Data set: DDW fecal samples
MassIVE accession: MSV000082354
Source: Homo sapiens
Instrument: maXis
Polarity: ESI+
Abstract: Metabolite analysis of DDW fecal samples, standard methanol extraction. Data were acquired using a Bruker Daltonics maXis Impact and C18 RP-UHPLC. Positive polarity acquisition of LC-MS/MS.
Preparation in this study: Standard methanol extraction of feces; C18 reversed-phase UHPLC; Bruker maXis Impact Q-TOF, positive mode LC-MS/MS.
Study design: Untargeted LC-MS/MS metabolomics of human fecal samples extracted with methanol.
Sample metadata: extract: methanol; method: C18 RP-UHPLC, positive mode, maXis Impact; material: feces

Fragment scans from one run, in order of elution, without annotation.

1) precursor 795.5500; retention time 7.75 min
strong (>30%): 795.5487
weak (<5%): 337.1024 605.5601 606.5581 607.5612 608.5625 729.9374 793.5241

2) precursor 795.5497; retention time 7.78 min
strong (>30%): 795.5479
weak (<5%): 109.1024 355.3003 605.5549 606.5611 607.5613 608.5655 729.9392 731.9297 747.9641

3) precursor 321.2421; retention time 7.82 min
strong (>30%): 321.2418
weak (<5%): 252.0850

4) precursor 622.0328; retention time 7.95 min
strong (>30%): 619.4431 622.0326
medium (5-30%): 540.0087 620.4467
weak (<5%): 393.9734 413.9789 455.9894 475.9958 477.9934 558.0200

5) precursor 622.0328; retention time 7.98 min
strong (>30%): 622.0320
medium (5-30%): 477.9912 540.0086 619.4426 620.4466
weak (<5%): 393.9719 415.9755 455.9889 475.9966 558.0190

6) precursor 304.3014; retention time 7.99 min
strong (>30%): 304.3013
medium (5-30%): 80.0498

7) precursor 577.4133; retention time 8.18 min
strong (>30%): 397.3486 575.4167
medium (5-30%): 303.1854 398.3516
weak (<5%): 399.3575

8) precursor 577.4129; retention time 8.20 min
strong (>30%): 397.3500 398.3519 575.4176

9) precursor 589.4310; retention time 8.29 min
strong (>30%): 589.4315
medium (5-30%): 409.3492 410.3510
weak (<5%): 411.3625 558.0241

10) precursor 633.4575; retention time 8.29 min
strong (>30%): 633.4603
medium (5-30%): 631.4211

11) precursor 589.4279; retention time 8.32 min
strong (>30%): 409.3505 589.4315
medium (5-30%): 410.3514 558.0145
weak (<5%): 411.3578

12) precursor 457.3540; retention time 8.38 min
strong (>30%): 457.3510
medium (5-30%): 245.2246 421.3470
weak (<5%): 81.0717 95.0881 135.1160 269.2292 325.2943 439.3586

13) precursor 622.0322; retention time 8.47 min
strong (>30%): 622.0319
medium (5-30%): 540.0090
weak (<5%): 331.9544 393.9734 413.9774 415.9751 455.9889 475.9951 477.9919 558.0192

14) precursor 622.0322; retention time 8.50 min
strong (>30%): 622.0321
medium (5-30%): 540.0085
weak (<5%): 393.9738 413.9781 415.9743 455.9888 475.9958 477.9911 541.0109 558.0190

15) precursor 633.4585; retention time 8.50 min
strong (>30%): 633.4598
medium (5-30%): 631.4164

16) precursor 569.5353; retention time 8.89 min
strong (>30%): 569.5358
medium (5-30%): 311.2944 317.2559

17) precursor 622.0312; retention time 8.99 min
strong (>30%): 622.0311
medium (5-30%): 540.0079
weak (<5%): 393.9719 413.9780 415.9730 455.9885 475.9954 477.9908 541.0096 558.0192

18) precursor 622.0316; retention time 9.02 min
strong (>30%): 622.0314
medium (5-30%): 540.0081
weak (<5%): 393.9717 413.9791 415.9735 455.9903 475.9959 477.9907 541.0115 558.0181

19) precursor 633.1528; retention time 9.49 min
strong (>30%): 633.1521
weak (<5%): 223.0629 285.0127 287.0068 293.1733 300.0655 355.0644 356.0752 357.0710 631.4518

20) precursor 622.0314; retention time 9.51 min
strong (>30%): 622.0312
medium (5-30%): 540.0078
weak (<5%): 393.9727 413.9785 415.9738 455.9890 475.9942 477.9904 541.0088 558.0168

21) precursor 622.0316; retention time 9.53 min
strong (>30%): 622.0312
medium (5-30%): 540.0080
weak (<5%): 331.9553 393.9727 413.9791 455.9893 475.9944 477.9911 541.0103 558.0190

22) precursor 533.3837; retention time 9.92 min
strong (>30%): 533.3837
medium (5-30%): 531.3681
weak (<5%): 133.0968

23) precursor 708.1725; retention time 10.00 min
strong (>30%): 708.1726
medium (5-30%): 184.0731
weak (<5%): 185.0770 285.0125 356.0658 357.0689 361.0322 566.5466 567.5524 705.6224

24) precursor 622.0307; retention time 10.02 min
strong (>30%): 622.0308
medium (5-30%): 540.0074
weak (<5%): 393.9720 413.9774 415.9726 455.9890 475.9937 477.9909 541.0107 558.0190

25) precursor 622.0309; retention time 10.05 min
strong (>30%): 622.0308
medium (5-30%): 540.0073
weak (<5%): 393.9712 413.9781 415.9737 455.9884 475.9949 477.9912 541.0090 558.0193

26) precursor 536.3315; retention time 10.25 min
strong (>30%): 253.0419 282.2777 309.1053 365.1691
medium (5-30%): 147.1160 310.1112 327.1165 366.1725 421.2311 499.2735

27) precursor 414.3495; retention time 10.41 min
strong (>30%): 151.0752
medium (5-30%): 150.0684 152.0817 165.0890 177.0930 191.1063 205.1211 414.3497
weak (<5%): 123.0799 153.0548

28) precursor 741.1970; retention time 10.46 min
strong (>30%): 167.0548 262.2538 299.0616 359.0300
medium (5-30%): 149.0448 225.0433 239.0947 281.0505 300.0632 415.0381

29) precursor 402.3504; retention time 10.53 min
strong (>30%): 136.0520 137.0593 138.0662 177.0906 402.3503
medium (5-30%): 121.0637 150.0664 163.0742 178.0953 191.1086

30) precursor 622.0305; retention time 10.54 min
strong (>30%): 622.0303
medium (5-30%): 540.0078
weak (<5%): 331.9544 393.9698 413.9780 415.9737 455.9868 475.9946 477.9899 558.0172

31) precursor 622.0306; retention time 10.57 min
strong (>30%): 622.0311
medium (5-30%): 477.9906 540.0071
weak (<5%): 393.9720 413.9777 415.9727 455.9880 475.9948 541.0095 558.0187

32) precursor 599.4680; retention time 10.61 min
strong (>30%): 411.3637
medium (5-30%): 317.1721 412.3644 413.3710
weak (<5%): 597.4706

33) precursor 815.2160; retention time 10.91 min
strong (>30%): 239.0947 285.0099 299.0618 355.0710 356.0704 359.0289
medium (5-30%): 149.0451 167.0544 225.0434 357.0683

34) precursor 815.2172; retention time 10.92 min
strong (>30%): 149.0452 167.0550 239.0948 285.0100 299.0623 355.0703 356.0704 359.0287
medium (5-30%): 225.0426 300.0620

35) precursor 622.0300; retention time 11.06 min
strong (>30%): 622.0298
medium (5-30%): 540.0071
weak (<5%): 393.9707 413.9770 415.9718 455.9869 475.9944 477.9909 541.0101 558.0192

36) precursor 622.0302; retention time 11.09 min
strong (>30%): 622.0298
medium (5-30%): 540.0070
weak (<5%): 393.9713 413.9771 415.9720 455.9883 475.9939 477.9895 541.0087 558.0175

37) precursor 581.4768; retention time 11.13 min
strong (>30%): 581.4764
medium (5-30%): 262.2536

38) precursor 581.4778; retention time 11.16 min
strong (>30%): 262.2532 581.4775
medium (5-30%): 83.0851 250.2528 263.2575 280.2653 418.2542 474.3126 530.3732 558.0140

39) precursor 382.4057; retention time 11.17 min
strong (>30%): 187.1229 382.4061
medium (5-30%): 173.1081 186.1127 188.1268 368.3199
weak (<5%): 147.1161 161.1308 174.1143 200.1294

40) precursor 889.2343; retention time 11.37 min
strong (>30%): 225.0434 239.0947 299.0627 355.0706 356.0697 359.0292 429.0891
medium (5-30%): 149.0450 167.0560 360.0298

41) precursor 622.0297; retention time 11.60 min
strong (>30%): 622.0296
medium (5-30%): 540.0062
weak (<5%): 393.9709 413.9777 415.9719 455.9877 475.9931 477.9893 541.0099 558.0179

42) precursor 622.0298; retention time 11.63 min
strong (>30%): 622.0297
medium (5-30%): 540.0066
weak (<5%): 393.9709 413.9771 415.9723 455.9875 475.9937 477.9905 541.0087 558.0176

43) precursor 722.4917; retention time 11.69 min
strong (>30%): 495.2695 551.3279 552.3354 607.3931 608.3963 663.4562 664.4578
medium (5-30%): 439.2003 496.2709 665.4636

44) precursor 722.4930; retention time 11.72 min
strong (>30%): 495.2675 551.3293 552.3335 607.3918 608.3962 663.4557
medium (5-30%): 439.2025 496.2715 609.4002 664.4588

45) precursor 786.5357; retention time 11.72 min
strong (>30%): 124.0866 495.2683 551.3295 607.3925 663.4521
medium (5-30%): 125.0870 496.2719 552.3344 608.3980 664.4571

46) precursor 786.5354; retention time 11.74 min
strong (>30%): 124.0866 495.2690 551.3296 607.3929 663.4551
medium (5-30%): 125.0844 496.2679 552.3326 608.3951 664.4595

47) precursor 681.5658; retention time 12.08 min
strong (>30%): 681.5657
weak (<5%): 124.0873 309.2777

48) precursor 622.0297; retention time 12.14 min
strong (>30%): 622.0296
medium (5-30%): 540.0063
weak (<5%): 393.9704 413.9771 415.9721 455.9877 475.9939 477.9895 541.0076 558.0186

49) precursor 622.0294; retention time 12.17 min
strong (>30%): 622.0299
medium (5-30%): 540.0063
weak (<5%): 393.9718 413.9775 415.9734 455.9871 475.9939 477.9898 541.0093 558.0167

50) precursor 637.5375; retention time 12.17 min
strong (>30%): 637.5400
weak (<5%): 636.5314

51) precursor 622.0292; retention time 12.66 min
strong (>30%): 622.0290
medium (5-30%): 477.9900 540.0060
weak (<5%): 393.9700 413.9767 415.9727 455.9877 475.9937 541.0098 558.0175

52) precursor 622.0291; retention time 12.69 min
strong (>30%): 622.0291
medium (5-30%): 540.0062
weak (<5%): 393.9707 413.9778 415.9708 455.9886 475.9933 477.9884 541.0104 558.0159

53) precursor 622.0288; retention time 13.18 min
strong (>30%): 622.0289
medium (5-30%): 540.0063
weak (<5%): 351.9597 393.9693 413.9767 415.9718 455.9845 475.9926 477.9925 558.0172

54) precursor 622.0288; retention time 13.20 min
strong (>30%): 622.0288
medium (5-30%): 540.0051
weak (<5%): 393.9693 413.9774 415.9709 455.9871 475.9941 477.9875 541.0118 558.0149

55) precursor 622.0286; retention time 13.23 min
strong (>30%): 622.0286
medium (5-30%): 540.0052
weak (<5%): 331.9531 393.9687 413.9771 415.9738 455.9875 475.9935 477.9891 558.0161

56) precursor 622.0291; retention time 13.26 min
strong (>30%): 622.0292
medium (5-30%): 540.0059 558.0175
weak (<5%): 393.9703 413.9784 415.9732 455.9873 475.9941 477.9877 541.0082

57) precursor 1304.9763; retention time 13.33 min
strong (>30%): 701.9625 703.9595
medium (5-30%): 622.0264 702.9622 704.9592 711.9548 1304.9629
weak (<5%): 705.9742

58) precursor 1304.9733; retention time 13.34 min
strong (>30%): 701.9625 703.9592
medium (5-30%): 622.0246 702.9667 704.9692 711.9558 1304.9749
weak (<5%): 713.9530

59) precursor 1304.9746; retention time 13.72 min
strong (>30%): 701.9597 703.9587
medium (5-30%): 622.0350 702.9628 704.9561 711.9680 713.9603 1304.9646

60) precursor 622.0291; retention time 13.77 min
strong (>30%): 622.0289
medium (5-30%): 540.0058
weak (<5%): 393.9708 413.9768 415.9730 455.9883 475.9938 477.9888 541.0088 558.0161

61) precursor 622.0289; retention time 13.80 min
strong (>30%): 622.0291
medium (5-30%): 540.0057
weak (<5%): 393.9711 413.9771 415.9727 455.9868 475.9933 477.9897 541.0082 558.0165
